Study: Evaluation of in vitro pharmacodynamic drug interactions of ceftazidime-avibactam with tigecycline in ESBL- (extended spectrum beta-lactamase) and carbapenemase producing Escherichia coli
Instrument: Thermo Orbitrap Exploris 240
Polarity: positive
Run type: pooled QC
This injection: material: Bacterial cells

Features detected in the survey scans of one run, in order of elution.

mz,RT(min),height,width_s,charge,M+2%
90.0549,0.02,2.3e6,4,-,-
76.0391,0.03,5.8e5,5,-,-
106.0497,0.04,1.0e6,8,-,-
130.0497,0.04,9.0e5,6,-,-
74.0599,0.06,7.0e5,5,-,-
72.0806,0.07,1.8e6,5,-,-
132.0653,0.07,1.5e6,5,-,-
132.1018,0.10,5.2e6,7,-,-
72.0806,0.12,1.8e6,4,-,-
74.0599,0.12,6.5e5,3,-,-
130.0497,0.13,9.5e5,4,-,-
76.0391,0.17,6.3e5,13,-,-
106.0497,0.18,9.6e5,4,-,-
74.0599,0.18,6.9e5,9,-,-
118.0860,0.26,2.7e6,15,-,-
106.0497,0.26,9.7e5,4,-,-
60.0442,0.29,1.1e6,9,-,-
70.0650,0.30,2.8e6,21,-,-
132.1017,0.32,5.6e6,3,-,-
86.0962,0.32,2.9e6,22,-,-
90.0548,0.34,2.5e6,12,-,-
104.0704,0.34,1.2e6,28,-,-
74.0599,0.34,7.8e5,7,-,-
120.0653,0.35,2.2e6,4,-,-
76.0391,0.35,5.8e5,7,-,-
132.1016,0.38,5.5e6,5,-,-
130.0496,0.38,9.2e5,7,-,-
120.0653,0.40,2.3e6,4,-,-
132.0653,0.40,1.4e6,5,-,-
102.0548,0.40,6.0e5,17,-,-
60.0443,0.44,1.1e6,8,-,-
106.0497,0.44,1.0e6,19,-,-
132.1017,0.46,5.6e6,3,-,-
118.0860,0.46,2.5e6,4,-,-
120.0653,0.46,2.4e6,10,-,-
72.0806,0.46,1.8e6,12,-,-
132.0653,0.46,1.5e6,10,-,-
147.1126,0.46,8.4e5,21,-,-
74.0599,0.49,7.5e5,6,-,-
76.0391,0.51,5.8e5,9,-,-
86.0963,0.58,2.7e6,6,-,-
60.0443,0.60,1.1e6,6,-,-
86.0963,0.63,2.9e6,13,-,-
72.0806,0.64,1.7e6,13,-,-
60.0443,0.67,1.3e6,13,-,-
649.1231,0.67,5.7e5,5,-,-
611.1674,0.69,1.2e6,7,1,47
130.0497,0.69,1.1e6,25,-,-
69.7998,0.69,1.0e6,6,-,-
593.1572,0.69,9.2e5,7,1,-
708.5104,0.69,7.9e5,6,1,-
654.3309,0.69,7.4e5,5,-,-
464.3579,0.69,6.6e5,6,1,-
508.3840,0.69,6.1e5,6,-,-
568.1911,0.69,5.4e5,6,1,-
575.1048,0.69,5.4e5,4,-,-
223.0635,0.71,5.6e6,7,1,9
355.0697,0.71,4.1e6,8,-,-
445.1198,0.71,4.1e6,8,1,22
537.1489,0.71,2.9e6,6,1,29
519.1384,0.71,2.2e6,7,1,24
297.0821,0.71,1.8e6,7,-,-
463.1303,0.71,1.7e6,6,1,23
506.2956,0.71,1.5e6,5,1,-
706.2075,0.71,1.4e6,9,-,-
429.0885,0.71,1.3e6,9,-,-
224.0630,0.71,8.3e5,8,-,-
518.2956,0.71,7.4e5,5,-,-
357.0665,0.71,6.6e5,9,-,-
299.0614,0.71,6.4e5,8,-,-
149.0447,0.71,6.4e5,5,-,-
420.3317,0.71,6.2e5,5,-,-
281.0507,0.71,5.6e5,8,-,-
406.2433,0.72,3.5e6,6,1,-
468.3891,0.72,3.4e6,6,1,-
485.2894,0.72,3.1e6,6,1,13
512.4152,0.72,2.9e6,6,1,-
424.3630,0.72,2.7e6,6,1,-
556.4413,0.72,2.6e6,6,1,-
502.3159,0.72,2.3e6,6,1,-
600.4673,0.72,1.8e6,6,1,-
644.4935,0.72,1.8e6,6,1,-
418.2432,0.72,1.7e6,6,1,-
380.3368,0.72,1.4e6,6,-,-
526.4308,0.72,1.4e6,6,1,-
540.4465,0.72,1.4e6,6,1,-
452.3942,0.72,1.3e6,6,1,-
482.4048,0.72,1.3e6,6,1,-
496.4202,0.72,1.3e6,6,1,-
584.4725,0.72,1.2e6,6,1,-
688.5193,0.72,1.2e6,6,1,-
363.3102,0.72,1.1e6,6,1,-
570.4569,0.72,1.1e6,6,1,-
438.3787,0.72,1.1e6,6,1,-
614.4831,0.72,1.0e6,6,1,-
404.2276,0.72,9.4e5,6,1,-
628.4985,0.72,8.8e5,6,1,-
301.1643,0.72,8.2e5,6,-,-
658.5090,0.72,8.0e5,5,1,-
408.3682,0.72,7.7e5,6,1,-
492.2800,0.72,7.4e5,5,1,-
322.2010,0.72,7.4e5,6,-,-
732.5456,0.72,6.8e5,6,-,-
614.4467,0.72,6.7e5,6,-,-
570.4205,0.72,6.4e5,6,-,-
434.2745,0.72,6.4e5,6,-,-
369.1906,0.72,6.2e5,6,-,-
319.2841,0.72,5.9e5,6,-,-
685.4344,0.72,5.9e5,8,1,-
269.1381,0.74,1.6e6,6,-,-
357.1905,0.74,1.1e6,6,-,-
241.1433,0.74,9.4e5,5,-,-
356.0685,0.74,8.7e5,8,-,-
440.3578,0.74,7.1e5,6,-,-
318.2400,0.74,6.2e5,6,-,-
257.1382,0.74,6.1e5,6,-,-
484.3840,0.74,5.9e5,5,-,-
503.1070,0.74,5.7e5,9,1,-
680.4792,0.75,5.9e6,9,1,10
415.2113,0.75,4.9e6,6,1,-
850.2496,0.75,3.8e6,9,1,58
432.2379,0.75,1.5e6,6,1,-
504.3233,0.75,1.0e6,6,1,-
686.1815,0.75,6.2e5,8,-,-
382.2796,0.75,5.6e5,5,-,-
171.1378,0.75,5.4e5,5,-,-
387.1929,0.77,3.5e6,6,1,-
338.3414,0.77,3.1e6,8,1,-
280.2632,0.77,3.0e6,6,1,-
268.2269,0.77,2.2e6,6,1,-
252.2320,0.77,9.9e5,6,-,-
334.2350,0.77,9.0e5,6,-,-
336.2506,0.77,8.8e5,5,-,-
298.2738,0.78,2.0e6,6,1,-
312.2531,0.78,1.8e6,6,1,16
313.2484,0.78,1.6e6,5,1,-
228.1956,0.78,1.6e6,9,-,-
292.2269,0.78,1.5e6,6,-,-
314.2688,0.78,1.4e6,6,1,-
316.2843,0.78,1.3e6,6,-,-
294.2425,0.80,3.2e6,6,1,-
299.2326,0.80,2.2e6,5,1,-
298.3466,0.80,1.8e6,5,1,-
333.2170,0.80,1.7e6,5,-,-
347.2327,0.80,1.6e6,5,1,-
310.2375,0.80,1.4e6,6,1,-
368.4248,0.80,1.2e6,7,-,-
278.2476,0.80,1.2e6,5,-,-
341.2069,0.80,1.1e6,4,-,-
226.1800,0.80,1.0e6,8,-,-
328.2479,0.80,8.6e5,5,-,-
380.2542,0.80,7.9e5,4,-,-
200.1643,0.80,7.8e5,5,-,-
308.2219,0.80,6.9e5,6,-,-
270.2426,0.80,6.6e5,6,-,-
384.2856,0.80,6.3e5,4,-,-
309.2268,0.80,6.2e5,4,-,-
340.2228,0.81,5.7e6,4,1,-
467.3226,0.81,2.1e6,4,-,-
327.1912,0.81,1.7e6,5,-,-
344.2427,0.81,1.2e6,6,-,-
359.2175,0.81,1.2e6,4,-,-
330.2637,0.81,1.1e6,4,-,-
186.1487,0.81,6.2e5,6,-,-
172.1330,0.81,5.6e5,5,-,-
356.2542,0.83,4.2e6,3,-,-
305.1857,0.83,3.7e6,3,1,-
354.2385,0.83,3.2e6,5,1,-
158.1174,0.83,3.2e6,5,-,-
368.2542,0.83,3.2e6,3,-,-
453.3069,0.83,2.5e6,4,-,-
261.1596,0.83,2.2e6,4,-,-
297.2170,0.83,2.0e6,3,-,-
358.3676,0.83,1.7e6,3,-,-
325.1755,0.83,1.4e6,5,-,-
301.2119,0.83,1.4e6,3,-,-
331.2013,0.83,1.3e6,5,-,-
181.1334,0.83,1.2e6,5,-,-
420.2490,0.83,8.2e5,4,-,-
471.2446,0.84,5.8e6,3,1,-
257.1858,0.84,4.2e6,11,1,-
213.1596,0.84,4.1e6,5,-,-
489.3066,0.84,4.0e6,4,1,-
610.3551,0.84,3.4e6,3,-,-
392.2541,0.84,3.4e6,5,1,-
685.4491,0.84,3.1e6,3,1,-
683.4327,0.84,3.1e6,4,-,-
556.3334,0.84,3.0e6,3,-,-
473.2965,0.84,3.0e6,3,-,-
482.2969,0.84,2.9e6,3,-,-
358.2697,0.84,2.7e6,3,1,-
452.2500,0.84,2.5e6,3,-,-
683.3965,0.84,2.4e6,3,-,-
445.3017,0.84,2.4e6,3,-,-
657.3965,0.84,2.3e6,3,1,-
505.3017,0.84,2.2e6,4,-,-
596.3396,0.84,2.0e6,4,-,-
558.3277,0.84,1.9e6,3,-,-
473.2755,0.84,1.8e6,4,-,-
461.2426,0.84,1.8e6,4,-,-
